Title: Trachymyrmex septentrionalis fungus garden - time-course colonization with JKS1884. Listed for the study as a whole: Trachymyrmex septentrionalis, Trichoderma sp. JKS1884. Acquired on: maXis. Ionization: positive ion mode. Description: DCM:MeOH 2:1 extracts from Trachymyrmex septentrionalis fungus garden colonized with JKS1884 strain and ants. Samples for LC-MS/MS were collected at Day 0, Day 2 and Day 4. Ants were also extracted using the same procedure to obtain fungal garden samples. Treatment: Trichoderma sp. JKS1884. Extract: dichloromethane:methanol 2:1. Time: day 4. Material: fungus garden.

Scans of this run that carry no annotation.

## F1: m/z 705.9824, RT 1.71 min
mz;norm. int.
644.0116;100.0
705.9805;78.2
602.0184;51.8
645.0051;24.1
685.9708;14.6
562.0068;9.0
603.0150;9.0
597.9690;7.5
319.2145;7.1
646.0109;6.5
662.8832;6.1
229.0101;5.8
318.1038;5.8
399.8475;5.8
191.0301;5.7
551.9862;5.6
260.9408;5.5

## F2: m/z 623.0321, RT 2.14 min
mz;norm. int.
540.0056;100.0
623.0317;87.7
477.9885;39.8
558.0162;34.6
475.9926;25.0
393.9695;24.5
455.9863;21.3
415.9713;15.4
413.9772;14.5
331.9538;12.4
541.0073;11.7
351.9598;8.6
289.9434;8.0
457.9818;6.0
478.9857;5.1
353.9541;5.0
287.9463;4.7
373.9627;4.7
269.9380;4.6
329.9580;4.1
333.9500;4.1
290.9262;4.1

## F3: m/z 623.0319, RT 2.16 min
mz;norm. int.
540.0057;100.0
623.0319;95.4
477.9882;40.8
558.0168;34.5
393.9702;24.1
475.9935;22.5
455.9873;19.4
413.9756;15.2
415.9715;13.6
541.0081;12.7
331.9525;12.4
351.9596;9.9
289.9431;7.2
457.9828;6.5
478.9884;5.4
353.9554;5.0
373.9629;4.9
395.9650;4.8
291.9394;4.5
290.9282;4.3
329.9571;4.2
269.9368;4.1

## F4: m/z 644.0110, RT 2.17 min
mz;norm. int.
644.0107;100.0
602.0181;49.8
603.0303;11.1
331.9710;10.1
622.0282;9.9
539.9990;9.4
374.1429;7.3
619.9904;6.9
517.9926;6.7
619.9427;6.4
552.0946;6.3
604.0292;6.3
376.8908;6.2
254.9323;5.9
295.1511;5.7
168.0135;5.6
239.9055;5.6
224.9863;5.5
415.9675;5.5
435.0343;5.5
562.0270;5.5
332.9362;5.3

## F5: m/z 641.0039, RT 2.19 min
mz;norm. int.
602.0261;100.0
641.0086;22.1
603.0302;17.9
617.9720;9.7
518.0126;6.6
604.0456;6.6
415.9792;6.1
596.7563;5.1
407.2472;4.8
412.9633;4.8
541.0182;4.8
214.0551;4.7
625.9963;4.6
475.1212;4.4
204.1088;4.3
229.1248;4.3
347.1819;4.3
396.1261;4.2
132.9919;4.2
204.0406;4.0
307.9480;4.0

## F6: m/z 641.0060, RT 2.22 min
mz;norm. int.
602.0221;100.0
603.0262;31.8
640.9975;25.9
582.0174;11.5
604.0272;9.5
180.0471;9.1
375.9818;8.5
455.9836;7.7
622.0361;7.6
585.9566;6.9
406.1385;6.5
461.2281;6.5
273.9122;6.4
188.0063;6.1
229.1219;6.1

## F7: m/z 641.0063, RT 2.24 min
mz;norm. int.
602.0256;100.0
603.0247;13.0
538.0103;9.7
518.0006;6.5
540.0051;6.2
582.0298;6.2
528.1539;5.4
404.1020;5.2
561.9946;5.2
233.0735;5.1
500.0307;5.1
622.0463;5.0
317.0908;4.9
166.0614;4.8
247.0210;4.6
272.1672;4.6

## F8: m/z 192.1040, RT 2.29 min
mz;norm. int.
192.1039;100.0
150.0930;41.6
181.0741;10.6
149.0900;10.6
135.0517;7.1
134.0645;6.2
151.0954;6.1
107.0747;5.5
108.0862;3.5
131.0909;3.2
107.0534;3.0
176.1207;2.8
134.1014;2.7
135.0812;2.7
106.0783;2.7
164.0743;2.7
162.0228;2.5
139.9771;2.5
154.9431;2.4
140.9830;2.4
119.0095;2.3
145.1068;2.2

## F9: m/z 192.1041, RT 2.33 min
mz;norm. int.
192.1049;100.0
150.0939;28.4
134.0629;14.8
149.0857;13.8
108.0879;12.0
151.0974;10.4
181.0789;6.4
135.0499;5.3
106.0715;4.8
107.0539;4.6
107.0770;3.6
174.0930;3.6
182.0748;3.2
148.0757;3.0
175.0973;2.9
164.0723;2.9
139.0728;2.6
173.0740;2.5
165.0691;2.2
116.9636;2.1
114.0977;1.9
149.0620;1.9

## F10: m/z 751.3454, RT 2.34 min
mz;norm. int.
751.3454;100.0
621.2866;14.4
397.1521;12.8
604.2574;12.4
602.0186;11.7
576.2685;10.0
605.2567;10.0
491.2057;9.1
705.9864;8.7
622.0502;8.5
509.2429;7.5
550.2394;7.1
639.2913;7.0
509.2109;6.7
698.2933;6.7
734.3212;6.7
341.1158;6.5
622.3073;6.2
518.3246;5.8
538.2886;5.7
131.1631;5.5
389.8606;5.1

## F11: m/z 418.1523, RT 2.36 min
mz;norm. int.
221.0822;100.0
203.0715;38.7
245.1234;36.4
173.1354;29.9
217.1247;23.3
171.1206;21.5
140.0721;19.5
199.1122;16.9
277.0852;16.2
235.0425;14.4
225.1067;13.7
222.0917;13.6
235.1360;13.3
401.1454;12.5
175.0772;11.8
197.1329;11.6
177.1004;11.3
171.0646;11.1
187.1100;10.7
181.1103;10.3
135.1219;10.0
276.1407;10.0

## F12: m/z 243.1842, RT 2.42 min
mz;norm. int.
102.0975;100.0
123.1223;43.0
103.0992;14.5
198.1467;11.7
95.0920;10.6
202.1092;9.2
128.1116;9.1
106.0723;6.5
109.0704;6.2
150.0345;5.9
121.1092;5.8
97.9964;5.6
130.0901;5.6
132.0988;5.5
165.0545;5.5
109.1014;5.2
136.0534;5.2
157.0455;5.1
97.0756;5.0
98.0648;4.8
159.0352;4.8
163.1159;4.7

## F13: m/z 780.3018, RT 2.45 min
mz;norm. int.
780.3000;100.0
380.1131;15.6
539.1763;10.3
762.2859;8.9
378.1100;8.6
365.1175;8.2
348.0976;8.1
650.2351;7.3
362.0988;6.8
399.1230;6.2
538.1714;6.2
606.2375;6.1
223.0518;5.8
237.0382;5.7
764.2891;5.7
130.9738;5.6
375.1157;5.3
129.1103;5.2
363.1073;5.2
335.1079;5.1
256.0446;5.0
427.1378;5.0

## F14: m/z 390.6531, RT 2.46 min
mz;norm. int.
113.0651;100.0
364.0989;21.6
366.1107;20.2
114.0698;16.6
95.0552;16.5
282.0449;15.5
223.0493;13.8
224.0129;13.7
346.0872;13.7
378.0945;13.5
345.0959;13.3
334.0866;13.2
375.1143;12.6
149.0333;12.0
294.0568;11.9
184.9971;11.6
202.0157;11.5
337.0578;11.5
267.0505;11.3
367.1003;11.0
198.0141;10.3
242.0518;10.3

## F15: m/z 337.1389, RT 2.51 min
mz;norm. int.
249.1221;100.0
231.1128;41.7
166.0490;21.1
126.0955;20.6
232.1158;18.6
250.1238;17.8
178.0500;17.5
291.1356;16.6
337.1370;13.0
295.1250;11.4
204.0988;7.3
331.2155;6.9
211.1473;6.5
201.1333;6.0
185.0979;5.5
167.0497;4.9
238.1546;4.9
295.1779;4.6
112.0783;4.5
191.0903;4.5
313.1293;4.5
333.0857;4.5

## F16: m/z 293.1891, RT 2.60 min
mz;norm. int.
202.1089;100.0
102.0961;19.2
145.0528;18.9
203.1145;11.5
123.1215;10.6
228.1169;7.9
162.0819;4.0
99.0516;3.7
193.1370;3.2
204.1133;2.5
284.1945;2.5
121.1046;2.4
124.1258;2.4
184.1753;2.4
231.1084;2.3
103.0995;2.2
190.0505;2.0
258.1889;2.0
264.0989;2.0
95.0960;1.9
166.0939;1.9
235.0940;1.8

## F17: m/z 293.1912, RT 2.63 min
mz;norm. int.
202.1079;100.0
102.0960;28.4
145.0515;16.9
203.1112;15.7
123.1197;14.8
228.1250;5.8
204.1149;3.5
162.0796;3.5
128.1115;3.3
146.0574;3.3
193.1366;2.0
103.1031;2.0
277.1474;2.0
107.0536;1.9
166.0657;1.8
194.1452;1.7
284.1830;1.7
150.1092;1.6
107.0892;1.6
263.1347;1.6
124.1181;1.5
234.1775;1.4

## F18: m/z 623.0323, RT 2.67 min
mz;norm. int.
623.0329;100.0
540.0063;97.9
477.9885;38.0
558.0173;32.5
475.9942;22.7
393.9694;21.4
455.9861;19.6
413.9762;14.5
415.9723;12.8
331.9540;11.5
541.0082;10.3
351.9593;8.4
289.9433;7.6
457.9839;6.1
353.9551;4.5
269.9378;4.2
290.9266;4.2
373.9631;4.0
559.0181;3.9
478.9850;3.9
291.9392;3.9
125.9954;3.7

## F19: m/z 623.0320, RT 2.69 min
mz;norm. int.
540.0063;100.0
623.0328;96.7
477.9892;39.0
558.0165;34.2
475.9919;23.9
393.9695;22.6
455.9869;19.6
415.9726;13.8
413.9768;13.2
541.0079;12.5
331.9538;11.8
351.9604;8.2
289.9419;7.5
457.9851;6.8
478.9847;4.9
329.9583;4.4
287.9489;4.4
559.0178;4.4
353.9549;4.3
291.9381;4.2
269.9355;4.0
204.9749;3.8

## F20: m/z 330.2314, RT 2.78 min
mz;norm. int.
116.1114;100.0
110.0753;48.8
237.1386;28.5
330.2290;27.5
123.1207;26.7
117.1158;26.0
115.0442;21.3
220.1112;17.2
173.1298;16.3
142.1265;15.7
171.1487;15.6
185.1666;14.2
166.0659;12.8
129.0715;12.2
142.0870;11.4
149.0263;11.0
218.1358;10.0
158.0635;8.2
177.0873;8.0
95.0435;7.6
107.0673;7.6
283.1282;7.6

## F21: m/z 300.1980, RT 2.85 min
mz;norm. int.
202.1084;100.0
216.1231;62.5
143.1214;50.0
145.0521;34.8
245.1490;34.3
123.1202;31.9
159.0674;21.4
143.0970;20.4
227.1415;16.2
116.1095;11.6
242.1340;10.6
115.0422;10.2
144.1252;9.9
271.1650;9.1
189.0968;6.9
124.1236;6.5
171.1122;6.5
203.1103;6.5
147.0846;6.1
209.0846;6.1
218.0907;5.7
247.1284;5.4

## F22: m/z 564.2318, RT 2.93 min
mz;norm. int.
432.1877;100.0
221.0809;84.4
433.1906;47.0
245.1159;35.7
281.1417;24.9
263.1315;21.4
222.0835;17.7
414.1740;16.7
291.1577;14.6
136.0777;13.1
152.0581;12.5
199.1072;12.3
157.1034;10.1
293.1783;9.8
171.1147;9.2
246.0426;9.0
485.2867;8.7
235.1293;8.4
163.1140;7.9
507.2279;7.9
120.0840;7.5
148.0576;7.4

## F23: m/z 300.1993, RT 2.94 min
mz;norm. int.
202.1084;100.0
216.1241;46.2
102.0963;46.0
123.1200;29.1
145.0511;15.4
159.0694;10.3
115.0445;6.7
203.1110;6.0
143.1225;5.7
103.0968;5.5
217.1248;5.0
245.1497;4.4
99.0482;4.4
239.0877;4.3
242.1401;3.7
193.1368;3.5
189.1231;3.5
176.0884;3.1
128.1099;2.8
284.1900;2.7
227.1364;2.5
241.1411;2.3

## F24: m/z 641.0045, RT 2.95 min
mz;norm. int.
602.0264;100.0
535.1768;14.2
561.9913;12.2
623.0350;12.1
280.1413;11.7
603.0123;11.0
244.1185;10.6
213.1304;10.4
375.1786;9.5
281.1367;9.4
299.0969;9.4
261.1260;8.9
270.9880;8.8
358.1645;8.7
473.2815;8.4
335.0695;8.2
324.1849;8.0
357.3290;8.0
271.1583;7.9
338.2355;7.9
291.1649;7.8
357.1660;7.8

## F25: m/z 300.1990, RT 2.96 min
mz;norm. int.
202.1094;100.0
216.1265;70.1
102.0968;57.6
123.1207;33.0
145.0524;19.4
143.1216;18.0
159.0694;13.5
203.1132;10.1
245.1487;8.4
115.0430;7.0
128.1124;6.9
217.1240;6.6
228.1223;6.0
221.0853;5.9
99.0500;5.8
124.1242;5.8
116.1115;4.6
176.0914;4.1
169.0985;3.8
95.0928;3.6
103.1003;3.5
227.1332;3.3

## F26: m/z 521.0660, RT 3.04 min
mz;norm. int.
521.0644;100.0
429.1278;54.1
313.0776;18.7
120.0832;16.6
291.0590;16.3
455.1068;14.9
205.0229;13.7
189.0560;12.7
123.0895;11.9
206.0640;11.3
263.0656;10.9
273.1180;10.5
397.1201;9.8
234.1150;9.7
206.0295;9.6
243.0784;9.4
331.0882;9.3
178.0633;8.9
314.0944;8.9
430.0969;8.9
166.0866;8.8
230.0465;8.8

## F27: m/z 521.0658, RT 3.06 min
mz;norm. int.
521.0687;100.0
429.1293;74.5
229.0516;27.2
231.0098;22.0
455.1074;20.4
313.0805;19.4
428.1147;17.2
291.0603;15.8
263.0660;12.8
205.0249;11.4
269.0750;11.1
197.0279;10.9
211.1499;10.8
430.1205;9.8
149.0623;9.7
239.0932;9.5
192.0703;9.2
206.0315;9.1
226.1350;9.0
244.1208;8.9
260.1546;8.8
285.0947;8.4

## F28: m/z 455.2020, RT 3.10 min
mz;norm. int.
178.0884;100.0
296.1123;78.3
132.0852;69.3
278.1021;17.4
179.0919;11.4
297.1170;10.1
120.0846;8.0
105.0757;6.8
133.0880;5.0
291.1708;4.2
119.0381;3.9
250.1065;3.9
130.0690;3.4
200.1391;3.0
279.1062;2.9
229.1524;2.6
117.0603;2.6
337.1697;1.4
183.1125;1.3
298.1173;1.3
292.1800;1.2
134.0995;1.1

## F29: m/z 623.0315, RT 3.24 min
mz;norm. int.
540.0059;100.0
623.0316;88.6
477.9892;37.1
558.0165;32.2
393.9705;24.6
475.9933;23.8
455.9870;20.7
413.9759;14.5
415.9721;13.8
331.9529;12.3
541.0085;11.2
351.9602;8.5
289.9431;6.9
457.9834;6.8
373.9646;4.9
353.9557;4.7
269.9375;4.6
291.9398;4.5
290.9286;4.2
333.9479;4.2
478.9853;4.2
329.9590;3.8

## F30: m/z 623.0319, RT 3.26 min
mz;norm. int.
540.0053;100.0
623.0311;92.9
477.9882;36.2
558.0156;32.2
475.9929;22.9
393.9685;19.8
455.9863;17.4
413.9749;13.9
415.9710;12.5
541.0095;11.8
331.9527;11.0
351.9584;8.6
457.9811;5.5
289.9423;5.5
329.9566;4.9
291.9369;4.9
353.9532;4.7
478.9877;4.4
287.9474;4.3
269.9359;4.2
333.9473;4.2
290.9274;3.8

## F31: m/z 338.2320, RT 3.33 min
mz;norm. int.
100.1180;100.0
234.1131;47.2
233.1638;45.6
120.0849;37.9
175.1195;37.6
288.2079;28.9
185.1033;24.5
234.1722;16.2
142.0900;15.9
271.1780;15.9
114.0935;15.2
178.0528;14.4
261.1588;12.5
227.1775;11.8
192.0658;9.3
114.1323;7.3
246.1666;7.2
101.1200;6.9
239.1503;6.3
159.1223;6.3
248.1877;5.8
247.1780;5.3

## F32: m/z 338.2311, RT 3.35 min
mz;norm. int.
100.1179;100.0
233.1661;49.0
175.1209;36.8
120.0847;33.6
288.2030;20.9
185.1053;19.3
234.1697;15.9
261.1593;14.1
227.1750;10.8
271.1781;10.2
142.0892;9.6
114.0944;5.9
101.1218;5.2
116.0763;4.7
247.1801;4.6
121.0870;4.0
239.1469;3.9
289.2121;3.2
262.1649;3.0
156.1159;2.8
176.1228;2.5
178.0496;2.5

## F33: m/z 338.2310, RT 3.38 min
mz;norm. int.
100.1173;100.0
175.1210;57.5
233.1661;55.1
120.0849;48.0
288.2041;24.8
185.1047;23.7
261.1596;23.1
271.1763;18.1
142.0879;13.9
114.0976;12.7
239.1485;7.9
247.1792;7.5
234.1682;7.1
176.1232;5.8
227.1733;5.6
101.1204;5.4
156.1150;5.1
262.1602;5.1
289.2032;5.0
116.0756;4.7
121.0896;4.1
275.1731;3.8

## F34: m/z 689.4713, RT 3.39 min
mz;norm. int.
689.4714;100.0
114.1318;77.1
402.2762;32.8
289.1909;23.7
515.3544;20.1
175.1200;16.4
185.1057;13.8
516.3584;11.0
403.2739;10.5
142.0878;10.0
261.2020;9.7
288.1986;8.6
210.1575;6.1
271.1696;6.0
239.1557;5.7
405.1857;4.2
338.2039;3.7
275.0726;3.5
283.1577;3.3
333.1661;3.3
377.2237;3.3
321.1244;3.2

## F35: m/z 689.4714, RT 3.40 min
mz;norm. int.
689.4727;100.0
114.1325;46.0
402.2737;30.6
289.1895;30.2
515.3614;26.8
261.1974;17.2
175.1191;12.5
403.2780;11.9
288.2039;10.8
516.3591;10.7
115.1367;7.9
185.1080;7.5
357.2202;4.2
290.1970;4.1
337.1166;3.8
142.0895;3.6
211.1381;3.6
602.0240;3.4
271.1851;3.3
229.1571;3.2
338.2040;3.2
176.1191;3.1

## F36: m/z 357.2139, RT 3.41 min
mz;norm. int.
216.1238;100.0
202.1093;36.7
114.1322;28.8
159.0670;24.3
199.1816;11.3
217.1223;9.1
143.0960;8.4
145.0505;8.1
123.1189;8.1
341.2393;7.6
187.1481;6.2
184.1321;5.9
115.0444;5.6
175.1175;5.4
242.1373;5.4
99.0491;5.1
157.1004;4.8
261.1978;4.5
173.1354;4.3
203.1132;4.2
247.1714;4.2
249.1648;4.1

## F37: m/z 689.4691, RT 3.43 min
mz;norm. int.
689.4689;100.0
114.1327;36.3
402.2760;34.0
289.1926;23.4
515.3575;13.6
175.1246;10.6
261.1939;10.5
403.2824;8.5
185.1038;8.3
516.3529;7.9
271.1748;7.6
622.0208;6.9
168.0735;4.9
374.2758;4.8
357.2139;4.0
288.1983;3.7
289.1414;3.6
423.2105;3.6
290.1964;3.4
210.1496;3.1
250.0733;2.9
365.0630;2.9

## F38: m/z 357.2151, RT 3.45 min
mz;norm. int.
216.1233;100.0
202.1093;70.2
123.1213;30.4
159.0675;18.6
145.0541;14.3
324.2160;14.1
114.1333;13.5
217.1231;11.4
245.1592;10.6
243.1806;9.4
115.0424;7.9
187.1447;7.7
140.1467;7.6
209.1236;7.3
161.1317;7.1
213.0917;7.0
205.1299;6.4
177.0993;6.2
176.0922;6.0
99.0507;5.9
285.1820;5.9
242.1396;5.7

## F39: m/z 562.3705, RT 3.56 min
mz;norm. int.
234.1109;100.0
235.1150;37.7
114.1326;32.5
562.3701;26.5
280.1165;18.1
388.2617;16.9
178.0521;15.5
100.1205;12.9
233.1630;12.4
192.0660;9.3
234.1715;8.9
136.0754;8.5
120.0881;7.8
236.1273;7.6
263.1624;6.8
261.1261;6.5
261.1590;6.3
195.0317;6.2
264.0627;5.6
265.1303;5.6
323.1704;5.5
286.0643;5.4

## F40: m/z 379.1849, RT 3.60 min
mz;norm. int.
220.0976;100.0
234.1137;40.5
178.0518;14.9
166.0544;10.4
221.1035;7.7
235.1179;7.4
202.1076;4.3
220.0594;4.2
377.2043;2.1
211.1526;2.1
222.0663;1.8
293.1259;1.7
313.2061;1.7
232.0555;1.7
257.1104;1.7
178.0234;1.6
171.1159;1.6
199.1477;1.6
161.0608;1.6
217.0811;1.5
302.2014;1.5
221.1341;1.5

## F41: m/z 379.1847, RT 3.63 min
mz;norm. int.
220.0982;100.0
178.0503;20.0
166.0542;19.7
234.1163;19.5
377.2300;12.4
220.0676;11.9
222.0765;11.3
232.0634;9.8
221.0975;8.7
255.1389;7.5
192.0682;7.4
333.1701;5.8
193.0890;5.7
207.1120;5.0
167.0539;4.7
241.1237;4.4
165.0565;4.3
229.1609;4.1
199.1111;4.1
123.1212;4.0
121.1065;4.0
164.0337;3.9

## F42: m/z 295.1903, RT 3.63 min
mz;norm. int.
295.1875;100.0
202.1073;39.8
237.0219;21.2
161.1356;18.6
171.1199;17.8
203.1433;15.0
145.0540;14.2
257.0730;13.7
123.1213;12.5
185.1372;11.7
133.1049;11.0
135.0656;10.0
207.0058;10.0
109.1047;9.1
159.0828;8.7
147.1202;8.2
231.1384;8.2
284.1863;8.2
275.0782;7.7
102.0917;7.4
189.1245;7.4
159.0668;7.2

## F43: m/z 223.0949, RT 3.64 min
mz;norm. int.
195.0869;100.0
150.0944;93.9
152.1074;78.4
194.0825;61.1
196.0976;39.8
188.9743;33.7
119.0925;30.2
155.0419;25.9
136.1196;23.9
150.0718;22.8
209.1066;21.3
119.0513;20.5
223.0976;19.9
206.9939;19.3
151.0993;18.7
116.0709;18.4
182.1189;18.4
107.0552;17.9
182.9270;17.9
110.0994;17.3
109.0555;16.7
178.0538;16.4

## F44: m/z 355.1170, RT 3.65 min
mz;norm. int.
114.1322;100.0
239.0703;36.9
120.0845;32.8
281.0830;25.3
175.1208;17.6
100.1174;17.1
233.1638;17.1
115.1352;16.5
121.0886;12.9
267.1004;7.8
249.0907;7.2
308.1006;6.8
302.2193;6.2
266.0591;6.1
282.0834;5.8
185.1033;5.6
240.0741;5.2
253.0878;4.8
263.0696;4.7
279.1043;4.0
103.0596;3.6
294.0889;3.5

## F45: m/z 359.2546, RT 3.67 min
mz;norm. int.
128.1471;100.0
175.1219;28.6
100.1177;28.5
114.1324;25.1
120.0848;24.8
233.1665;22.9
302.2178;17.9
129.1498;10.5
185.1033;9.7
285.1946;8.4
261.1609;5.9
174.0961;4.8
128.1119;4.8
234.1683;4.0
156.1064;4.0
253.1661;3.6
121.0892;3.5
241.1958;3.2
101.1198;3.1
247.1804;2.8
176.1244;2.5
303.2277;2.2

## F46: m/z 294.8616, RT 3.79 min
mz;norm. int.
202.1092;100.0
218.1064;44.6
123.1208;41.0
216.1276;36.3
145.0514;34.2
102.0977;21.1
217.0939;21.0
245.1469;19.3
293.1703;15.0
229.1602;13.9
159.1174;13.2
247.1648;13.2
187.1101;12.6
188.0713;10.2
153.0444;9.8
246.0997;9.3
147.1219;8.6
245.0959;8.6
233.1535;8.5
173.0999;7.7
162.0784;7.4
275.1560;7.4

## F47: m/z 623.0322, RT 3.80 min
mz;norm. int.
540.0051;100.0
623.0313;90.1
477.9882;39.4
558.0142;34.0
393.9700;23.4
455.9858;21.1
475.9917;21.1
413.9769;14.3
415.9702;13.6
331.9528;12.0
541.0077;11.8
351.9588;8.8
457.9808;7.3
289.9438;7.0
353.9538;4.9
478.9846;4.6
373.9626;4.6
287.9467;4.6
333.9475;4.4
559.0192;4.2
291.9383;4.2
290.9273;4.2

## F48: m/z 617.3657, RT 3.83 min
mz;norm. int.
540.0046;100.0
263.1380;78.9
214.1571;61.3
242.1489;59.3
477.9846;43.1
558.0132;38.3
197.1318;35.7
455.9825;33.0
355.2353;26.9
475.9907;23.0
413.9755;22.7
331.9545;22.0
393.9714;21.9
264.1401;14.1
224.1376;12.4
243.1458;12.1
196.1437;10.5
457.9895;9.4
292.2015;9.0
225.1457;8.6
415.9673;8.3
287.9505;7.9

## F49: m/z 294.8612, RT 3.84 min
mz;norm. int.
120.0853;100.0
233.1553;78.5
202.1069;49.5
222.1270;45.5
102.0981;38.9
216.1213;25.1
159.0682;20.4
267.1491;17.4
197.1323;16.5
215.1457;15.3
121.1046;13.8
217.1298;13.3
145.0504;12.9
227.1448;10.8
175.1104;10.3
130.0687;10.2
293.1699;10.2
123.1189;9.6
121.0856;9.3
245.1534;9.2
219.1391;8.6
105.0761;7.9

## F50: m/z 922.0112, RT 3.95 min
mz;norm. int.
922.0149;100.0
303.1189;15.5
305.1396;2.6
622.0386;2.6
304.1236;2.5
706.5393;2.3
882.5856;2.3
919.5558;2.2
426.2404;2.2
257.1119;2.1
586.0948;2.1
141.0527;2.1
180.1006;2.0
479.0483;2.0
313.1192;1.9
668.2094;1.8
677.9705;1.8
151.0454;1.8
391.1776;1.8
699.3493;1.8
227.1228;1.8
291.1258;1.8

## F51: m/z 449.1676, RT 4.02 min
mz;norm. int.
336.0824;100.0
337.0855;22.2
449.1705;20.9
211.1463;10.4
199.1131;8.1
192.0674;7.7
271.0658;7.5
389.1213;7.5
248.0496;7.5
202.1107;7.0
290.0836;6.6
268.0902;6.6
369.2414;6.0
191.0703;5.9
391.2189;5.9
359.1467;5.6
209.1184;5.5
432.1884;5.5
99.0470;5.5
291.0905;5.2
191.1110;5.2
276.0688;5.0

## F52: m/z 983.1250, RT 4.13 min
mz;norm. int.
503.0550;100.0
504.0581;21.9
505.0512;12.2
411.1144;1.8
273.0432;1.7
409.1015;1.4
491.1428;1.4
499.3079;1.3
245.0571;1.3
506.0505;1.3
229.0529;1.1
361.2321;1.1
217.0758;1.0
502.9201;1.0
272.0591;1.0

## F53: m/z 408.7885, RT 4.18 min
mz;norm. int.
114.1321;100.0
100.1178;38.7
388.2585;33.1
311.1158;29.0
281.1045;16.5
261.1644;15.9
275.0959;15.6
135.1230;13.3
234.1648;13.0
115.1395;12.7
355.1093;12.3
241.1891;11.2
288.2032;11.1
233.1696;10.8
294.1187;10.6
175.1171;10.0
200.1215;9.9
253.1582;9.9
407.2449;9.9
149.1355;9.6
189.1288;9.6
249.1182;9.5

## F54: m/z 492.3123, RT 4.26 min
mz;norm. int.
114.1322;100.0
221.0813;24.1
100.1181;16.9
388.2580;15.2
455.2449;8.0
245.1182;7.7
233.1766;7.3
128.1487;7.0
217.1227;6.9
263.1308;6.7
389.2700;6.2
115.1310;5.6
302.2192;5.3
492.3154;5.2
175.1180;4.9
402.2716;4.6
285.1889;4.5
289.1935;4.5
235.1350;3.8
159.0775;3.7
203.0698;3.6
293.1083;3.6

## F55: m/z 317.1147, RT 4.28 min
mz;norm. int.
189.0561;100.0
129.0742;80.1
171.1198;79.3
207.0940;69.6
131.0887;58.3
143.0878;52.6
217.1227;51.0
199.1129;47.4
175.0779;35.0
235.0904;31.5
253.0982;30.6
215.0708;29.4
159.0841;28.1
181.1038;25.4
156.0956;24.9
157.1040;24.3
157.0667;23.2
173.1343;21.3
193.0425;20.5
128.0658;19.6
145.1047;19.4
201.0601;19.3

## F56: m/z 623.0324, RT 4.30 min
mz;norm. int.
540.0050;100.0
623.0314;96.6
477.9882;41.2
558.0150;34.7
393.9690;25.6
475.9926;24.0
455.9873;19.8
413.9751;14.6
415.9719;13.7
541.0075;12.2
331.9529;11.0
351.9586;8.9
289.9430;7.0
457.9825;5.4
290.9282;5.0
478.9822;4.9
353.9554;4.8
269.9374;4.6
287.9478;4.5
395.9681;4.2
329.9591;4.1
373.9625;4.0

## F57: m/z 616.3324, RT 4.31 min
mz;norm. int.
616.3298;100.0
263.1242;2.8
589.3369;2.5
539.9938;2.3
355.1907;2.0
121.1084;2.0
518.2893;1.8
350.2001;1.8
451.1569;1.7
315.2024;1.7
216.1255;1.7
145.0676;1.6
531.2662;1.6
147.0793;1.6
279.1595;1.6
333.1619;1.6
558.0222;1.6
588.3380;1.6
109.0696;1.5
209.1356;1.5
129.0976;1.5
149.1337;1.5

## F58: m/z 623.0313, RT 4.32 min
mz;norm. int.
540.0056;100.0
623.0319;95.1
477.9882;36.3
558.0164;34.6
393.9698;23.4
475.9930;22.5
455.9864;19.9
413.9763;13.4
415.9715;13.2
331.9528;13.1
541.0085;11.3
351.9593;9.9
289.9425;7.4
457.9821;6.3
287.9481;6.0
478.9880;5.3
395.9661;5.0
291.9396;4.6
353.9562;4.2
373.9652;4.0
333.9490;4.0
290.9288;3.8

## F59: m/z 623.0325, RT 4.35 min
mz;norm. int.
623.0315;100.0
540.0057;98.6
477.9884;36.6
558.0168;30.7
393.9697;21.0
475.9928;20.7
455.9867;19.0
413.9761;13.0
415.9714;13.0
331.9528;12.0
541.0074;10.0
351.9598;8.2
289.9431;6.1
457.9831;5.7
353.9545;4.6
478.9841;4.1
373.9654;3.8
269.9378;3.7
395.9682;3.7

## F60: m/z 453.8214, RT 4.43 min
mz;norm. int.
324.2286;100.0
183.1519;99.7
211.1438;79.7
201.1629;55.2
215.1767;51.9
199.1432;26.7
171.1553;17.8
185.1684;17.0
452.2549;15.7
213.1604;15.6
216.1740;15.4
325.2300;14.0
202.1072;11.8
212.1417;10.9
118.1283;10.8
208.1225;10.7
197.1328;9.3
333.1795;9.1
310.2242;9.0
241.1331;8.9
265.1752;8.6
299.1624;8.5

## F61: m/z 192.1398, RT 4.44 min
mz;norm. int.
119.0545;100.0
109.0696;21.7
135.0475;18.1
192.1387;15.0
107.0553;13.2
120.0618;9.6
115.0569;5.8
164.0038;5.6
116.9687;4.4
128.9906;4.4
105.0781;4.0
158.0241;4.0
131.0786;3.9
165.1033;3.8
158.0764;3.8
187.9292;3.7
174.0978;3.6
149.0786;3.5

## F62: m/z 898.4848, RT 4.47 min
mz;norm. int.
712.3902;100.0
411.2381;97.7
302.1521;86.8
622.0359;60.7
713.3899;54.0
298.1539;47.3
270.1630;36.3
898.4966;31.9
412.2470;30.4
486.2145;27.4
415.2371;22.4
441.1919;20.7
870.4937;19.4
277.1782;18.3
299.1625;18.2
785.3910;15.3
757.4009;12.8
211.1515;11.3
623.0234;11.0
271.1674;10.6
200.1820;10.5
786.4123;9.8

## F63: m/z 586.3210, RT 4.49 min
mz;norm. int.
586.3222;100.0
558.0166;8.3
370.1685;4.2
310.1730;3.6
558.3184;3.5
517.2332;2.9
559.3431;2.7
184.0768;2.5
286.1546;2.3
475.9887;2.1
203.0875;2.0
231.0985;2.0
265.1140;2.0
273.1615;1.9
244.0884;1.9
289.0747;1.9
243.1833;1.9
307.1922;1.8
539.2617;1.8
411.9883;1.8
412.2276;1.8
148.0815;1.7
